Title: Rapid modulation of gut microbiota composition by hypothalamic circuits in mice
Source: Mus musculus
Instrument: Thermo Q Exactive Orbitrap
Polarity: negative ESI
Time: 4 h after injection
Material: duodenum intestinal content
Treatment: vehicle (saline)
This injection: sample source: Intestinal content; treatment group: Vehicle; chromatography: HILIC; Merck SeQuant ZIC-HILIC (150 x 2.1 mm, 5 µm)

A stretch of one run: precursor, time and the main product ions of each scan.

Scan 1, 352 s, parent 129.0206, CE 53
62.5773/330,78.9497/354,84.9437/999,91.9899/502

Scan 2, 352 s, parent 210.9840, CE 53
50.0369/660,56.4783/726,60.4758/640,60.5231/687,67.2190/759,68.4794/793,113.3352/999,164.3464/817,203.6042/991

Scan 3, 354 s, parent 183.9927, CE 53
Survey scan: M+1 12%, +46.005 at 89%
68.9958/999,69.9993/516,112.9872/78,113.9908/228

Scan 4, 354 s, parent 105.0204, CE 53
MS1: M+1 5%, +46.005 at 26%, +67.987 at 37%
50.9163/143,59.0139/215,72.9936/343,75.0092/383,91.9883/472,91.9942/300,105.0207/999

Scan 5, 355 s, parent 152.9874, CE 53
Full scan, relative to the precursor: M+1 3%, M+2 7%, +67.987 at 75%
53.9119/160,55.7057/123,57.4975/130,68.7340/149,70.2198/168,73.6814/156,80.9656/999,91.9914/301,107.3630/167

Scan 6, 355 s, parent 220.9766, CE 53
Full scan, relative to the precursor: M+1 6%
62.9676/511,65.8912/490,95.0147/999,110.0000/473,141.0206/844,203.2247/487

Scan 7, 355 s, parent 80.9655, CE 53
56.7886/116,75.8257/118,80.9656/999

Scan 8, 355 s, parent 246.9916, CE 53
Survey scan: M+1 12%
57.0595/291,101.8533/340,122.0390/422,123.0468/999,139.0167/370,161.1118/325,211.8762/300

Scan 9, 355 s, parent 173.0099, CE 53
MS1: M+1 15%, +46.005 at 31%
57.1877/699,59.7231/750,64.2934/784,66.2384/723,70.6755/853,75.8430/779,91.9891/999

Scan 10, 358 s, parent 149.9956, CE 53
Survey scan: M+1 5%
56.8974/289,82.1134/293,90.1000/324,91.9889/334,149.9968/999

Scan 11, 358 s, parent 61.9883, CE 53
61.9883/999

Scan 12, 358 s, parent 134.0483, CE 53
79.3155/341,86.7247/426,92.0266/506,134.0487/999

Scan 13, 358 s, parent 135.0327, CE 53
78.0510/295,89.0253/501,92.0265/999,116.8861/319

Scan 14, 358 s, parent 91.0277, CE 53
57.2323/892,58.4407/851,82.0224/999

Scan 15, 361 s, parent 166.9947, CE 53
51.9869/437,68.9960/999,136.9132/464,144.1820/411

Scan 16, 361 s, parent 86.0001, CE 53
51.3914/240,53.5919/221,53.6889/221,54.2400/302,68.0930/229,68.3114/223,72.4381/247,86.0004/999

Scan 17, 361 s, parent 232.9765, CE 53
50.2545/118,51.6699/108,55.5349/110,60.2000/120,68.1121/123,68.5040/120,108.0229/222,109.0310/999,118.2266/162,153.0210/322

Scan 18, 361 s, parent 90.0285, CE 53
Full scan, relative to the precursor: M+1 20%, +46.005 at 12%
56.7748/333,56.9575/400,58.5698/352,64.5167/390,77.2924/426,78.4978/379,83.6456/409,86.7262/442,90.0286/999

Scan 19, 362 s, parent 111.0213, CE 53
53.6028/241,57.5108/252,74.3557/244,91.9926/999,111.0213/366

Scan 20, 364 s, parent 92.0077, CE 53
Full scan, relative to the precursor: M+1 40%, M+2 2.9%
51.1861/662,65.2649/999,74.0628/879,80.1944/877

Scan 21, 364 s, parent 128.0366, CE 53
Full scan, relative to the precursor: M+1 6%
51.1175/121,70.2584/150,70.4571/110,85.8181/114,86.7255/125,128.0367/999

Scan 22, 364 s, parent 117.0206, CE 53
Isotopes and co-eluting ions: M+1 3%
73.0298/999,90.0104/86,91.8927/76,91.9938/78,117.0211/242

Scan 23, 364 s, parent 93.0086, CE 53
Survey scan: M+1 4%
53.0357/841,66.9290/704,93.0108/999

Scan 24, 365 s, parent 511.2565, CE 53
79.9578/999,80.9574/54,80.9658/111,105.0771/40,106.9754/31,106.9823/143,124.0089/64,511.2567/669

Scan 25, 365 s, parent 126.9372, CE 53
50.8109/195,64.5875/252,65.1278/238,66.3075/184,70.7685/188,82.9467/999,101.1499/288

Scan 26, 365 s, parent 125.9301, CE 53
52.2719/214,61.4985/210,62.7341/207,71.0971/205,82.1444/200,91.9926/999

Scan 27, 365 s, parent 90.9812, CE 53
51.0408/999,52.3691/830,56.2251/744,61.1733/754,70.4946/928,73.2261/933,82.4328/774

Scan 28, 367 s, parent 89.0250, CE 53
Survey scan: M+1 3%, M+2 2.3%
51.9883/11,71.0140/29,79.4002/19,82.4921/16,83.6177/12,86.7210/15,89.0251/999

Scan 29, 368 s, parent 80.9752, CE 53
50.0133/872,66.2808/999,69.0279/974

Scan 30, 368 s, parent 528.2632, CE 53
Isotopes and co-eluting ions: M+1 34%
79.9578/999,80.9659/143,91.9919/53,92.9686/31,106.9826/101,124.0091/77,230.2556/36,405.1957/38,420.2337/38,528.2637/714

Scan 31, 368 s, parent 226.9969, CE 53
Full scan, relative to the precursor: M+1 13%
61.9351/417,91.0415/485,91.9927/701,112.9893/999

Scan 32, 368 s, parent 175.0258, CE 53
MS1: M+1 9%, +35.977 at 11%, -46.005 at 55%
69.0349/823,87.0099/800,91.9897/999,105.0355/492,157.0154/630,175.0267/660

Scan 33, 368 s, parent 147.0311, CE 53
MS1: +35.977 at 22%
66.1067/742,91.9910/999,101.0250/847,102.8241/859

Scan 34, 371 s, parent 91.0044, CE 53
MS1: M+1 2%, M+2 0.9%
52.4247/700,63.7140/792,63.9264/786,65.8255/752,69.3270/935,76.7544/826,79.2892/999

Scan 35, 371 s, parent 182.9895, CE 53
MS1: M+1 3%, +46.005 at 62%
68.9958/999,112.9871/258

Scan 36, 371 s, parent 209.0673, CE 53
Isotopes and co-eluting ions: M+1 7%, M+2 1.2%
54.7156/424,63.6262/442,67.3681/413,70.4448/577,72.4256/446,73.2560/439,79.6193/465,79.9573/503,83.7134/577,86.7304/525,87.6283/486,91.9876/999,91.9935/927,94.5611/524,145.5364/529,163.3682/503

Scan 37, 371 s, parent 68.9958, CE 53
58.5094/999

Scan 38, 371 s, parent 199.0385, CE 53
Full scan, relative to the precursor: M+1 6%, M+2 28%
50.0851/840,122.4733/934,156.6442/999,179.3773/973

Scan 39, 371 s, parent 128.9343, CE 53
56.0900/189,57.3407/198,58.4123/174,65.1960/219,65.7557/182,67.7579/189,79.1297/241,84.9441/855,88.0971/184,89.2509/201,90.7521/216,91.9904/999,101.6649/218,102.1512/191

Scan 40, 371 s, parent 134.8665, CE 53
89.0254/231,91.9874/112,91.9926/355,92.0263/295,124.8985/103,134.8668/999

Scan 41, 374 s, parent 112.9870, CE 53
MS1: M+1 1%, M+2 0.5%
68.9958/999,91.9898/29,112.9872/38

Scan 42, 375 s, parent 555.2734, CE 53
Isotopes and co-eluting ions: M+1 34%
78.9596/999,91.9899/362,114.1489/164,119.0271/180,157.9463/161,192.9745/211,555.2767/641

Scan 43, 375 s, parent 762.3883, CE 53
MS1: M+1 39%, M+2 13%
79.9578/999,80.9659/103,91.9896/110,158.8714/53,170.1843/60,342.9220/63,396.3923/68,514.2861/639,657.3270/71

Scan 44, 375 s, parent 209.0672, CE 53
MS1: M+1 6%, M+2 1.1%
75.6623/609,85.7199/508,90.4952/535,90.6668/450,91.9895/999,106.4308/447,121.9465/547,150.2096/464,152.2850/540

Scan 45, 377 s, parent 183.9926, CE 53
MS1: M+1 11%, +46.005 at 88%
68.9958/999,69.9992/465,112.9868/98,113.9907/145,116.0822/49,159.0241/66,162.0510/55

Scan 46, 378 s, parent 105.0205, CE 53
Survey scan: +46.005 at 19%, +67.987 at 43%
52.9680/145,59.0137/176,63.9892/144,66.0650/160,72.9933/528,75.0091/220,105.0205/999

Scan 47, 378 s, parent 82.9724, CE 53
63.0311/878,75.6760/999

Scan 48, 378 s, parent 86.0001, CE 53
51.0630/842,54.7115/876,57.7148/999,63.1445/918,66.4490/890,70.0532/908,71.5820/988,71.9886/977

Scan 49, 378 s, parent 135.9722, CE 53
50.1992/273,53.5784/280,56.5958/257,62.9449/288,74.8563/258,91.9893/999,97.1925/304,135.9717/663

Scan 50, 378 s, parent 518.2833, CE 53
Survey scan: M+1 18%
79.9578/204,81.0504/57,81.9536/533,82.9616/119,83.9528/64,83.9580/102,142.8568/68,174.9726/58,199.9344/62,246.1876/62,518.2892/999

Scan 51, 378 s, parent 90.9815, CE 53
56.6500/955,80.2868/999

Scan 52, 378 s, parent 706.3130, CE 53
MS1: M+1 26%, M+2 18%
79.9577/999,80.9657/194,91.9865/155,91.9931/607,106.9825/142,168.9382/100,514.2860/764,632.1288/137,650.7427/128

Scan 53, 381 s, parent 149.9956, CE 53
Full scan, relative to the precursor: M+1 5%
50.1640/360,58.2303/390,131.0491/451,149.9958/999

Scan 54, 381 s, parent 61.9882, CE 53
61.9883/999

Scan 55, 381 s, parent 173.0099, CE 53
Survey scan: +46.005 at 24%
63.0951/303,91.9921/999,96.9610/317,108.8467/363

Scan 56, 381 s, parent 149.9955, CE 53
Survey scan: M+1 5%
76.9098/829,91.9914/999

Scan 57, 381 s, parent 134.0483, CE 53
91.9926/999,95.0235/162,106.9293/145,119.8441/149,134.0488/225

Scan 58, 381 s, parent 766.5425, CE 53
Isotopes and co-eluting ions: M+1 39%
54.0506/287,78.9594/999,79.0757/301,103.0503/264,151.9995/362,243.0700/358,657.9805/377,766.5438/368

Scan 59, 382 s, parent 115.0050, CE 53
51.6559/839,63.2386/999,67.1498/888,78.3909/925

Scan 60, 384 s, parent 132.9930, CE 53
68.9959/999,71.0140/893,72.9934/264,91.9927/509,115.0051/912

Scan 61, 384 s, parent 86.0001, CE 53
72.2909/216,86.0003/999

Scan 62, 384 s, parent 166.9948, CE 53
68.9959/826,85.9682/184,88.1080/193,91.9916/999,108.8570/201

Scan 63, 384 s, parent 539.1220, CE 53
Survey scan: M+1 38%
58.9458/226,72.8978/313,91.9876/675,91.9941/999,107.0519/704,116.0062/238,119.0517/496,208.2389/324,278.8483/271,297.1162/642,536.0129/273,539.1254/552
